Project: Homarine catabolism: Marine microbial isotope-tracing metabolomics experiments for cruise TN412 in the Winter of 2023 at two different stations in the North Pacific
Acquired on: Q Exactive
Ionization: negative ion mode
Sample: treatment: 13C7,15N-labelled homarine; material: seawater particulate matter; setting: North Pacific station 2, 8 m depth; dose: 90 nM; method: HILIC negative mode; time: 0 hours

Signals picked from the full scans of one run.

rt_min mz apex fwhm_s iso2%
19.55 122.071 7.1e4 13 -
19.55 102.019 4.4e4 8 -
19.55 220.084 4.2e4 33 -
19.55 194.056 4.1e4 19 -
19.56 121.028 9.3e4 60 -
19.56 102.055 4.4e4 29 -
19.56 215.068 4.3e4 8 -
19.58 61.004 6.2e4 22 -
19.60 61.017 3.0e5 5 -
19.60 211.912 4.6e4 6 -
19.60 153.066 4.3e4 41 -
19.60 80.024 4.2e4 18 -
19.61 146.054 7.6e4 20 -
19.61 99.055 5.7e4 55 -
19.61 190.918 5.4e4 13 -
19.61 182.047 4.8e4 24 -
19.61 163.070 4.4e4 18 -
19.63 167.057 7.0e4 44 -
19.63 160.070 4.1e4 11 -
19.64 149.082 4.7e4 10 -
19.66 61.002 2.1e5 7 -
19.67 213.074 1.1e5 12 -
19.67 214.081 1.0e5 13 -
19.67 112.003 4.2e4 30 -
19.69 93.033 2.4e5 137 -
19.69 118.941 4.4e4 9 -
19.69 98.966 4.0e4 46 -
19.70 143.035 1.0e5 43 -
19.70 64.005 4.5e4 15 -
19.70 146.046 4.3e4 13 -
19.70 61.010 4.2e4 13 -
19.70 110.037 4.1e4 10 -
19.72 112.051 5.8e4 28 -
19.72 141.020 4.2e4 18 -
19.73 61.115 1.7e5 27 -
19.73 189.041 5.5e4 17 -
19.73 64.018 4.7e4 16 -
19.75 136.014 4.6e4 12 -
19.80 119.043 5.2e4 43 -
19.80 230.068 4.9e4 41 -
19.80 149.083 4.0e4 8 -
19.83 61.017 3.4e5 7 -
19.83 61.027 7.1e4 44 -
19.83 211.912 4.9e4 15 -
19.83 158.925 4.2e4 19 -
19.84 142.040 1.0e5 67 -
19.84 178.915 4.4e4 8 -
19.84 88.003 4.0e4 20 -
19.86 150.030 1.6e5 36 -
19.86 96.969 1.4e5 24 -
19.86 192.972 1.3e5 80 -
19.86 117.045 9.2e4 39 -
19.86 158.035 9.2e4 42 -
19.86 162.078 9.1e4 34 -
19.86 115.039 8.0e4 5 -
19.86 93.045 7.8e4 20 -
19.86 115.050 5.7e4 45 -
19.86 156.041 5.6e4 20 -
19.86 318.858 5.0e4 7 -
19.86 151.039 4.9e4 19 -
19.86 106.016 4.5e4 27 -
19.86 135.982 4.2e4 14 -
19.87 69.008 4.2e5 44 -
19.87 119.024 3.1e5 136 -
19.87 116.024 3.0e5 113 -
19.87 89.013 2.8e5 61 -
19.87 133.040 2.8e5 12 -
19.87 137.035 2.7e5 82 -
19.87 202.073 1.9e5 108 -
19.87 96.056 1.8e5 84 -
19.87 139.050 1.7e5 81 -
19.87 138.030 1.7e5 35 -
19.87 76.003 1.6e5 36 -
19.87 79.029 1.4e5 72 -
19.87 188.057 1.3e5 18 -
19.87 137.046 1.2e5 30 -
19.87 158.046 1.1e5 44 -
19.87 135.019 1.0e5 5 -
19.87 155.036 9.6e4 11 -
19.87 118.004 8.1e4 11 -
19.87 199.062 8.0e4 13 -
19.87 138.019 5.8e4 135 -
19.87 172.070 5.7e4 46 -
19.87 153.066 5.6e4 21 -
19.87 242.105 5.3e4 60 -
19.87 215.068 5.1e4 8 -
19.87 103.029 5.0e4 107 -
19.87 83.032 4.9e4 86 -
19.87 187.073 4.6e4 17 -
19.87 112.003 4.2e4 16 -
19.87 181.073 4.2e4 27 -
19.87 206.068 4.1e4 12 -
19.87 226.917 4.0e4 10 -
19.87 188.954 4.0e4 37 -
19.89 215.010 5.6e4 120 -
19.89 112.998 4.8e4 40 -
19.90 271.901 4.7e4 13 -
19.92 137.071 5.2e4 45 -
19.92 160.070 4.0e4 13 -
19.94 61.001 2.8e5 9 -
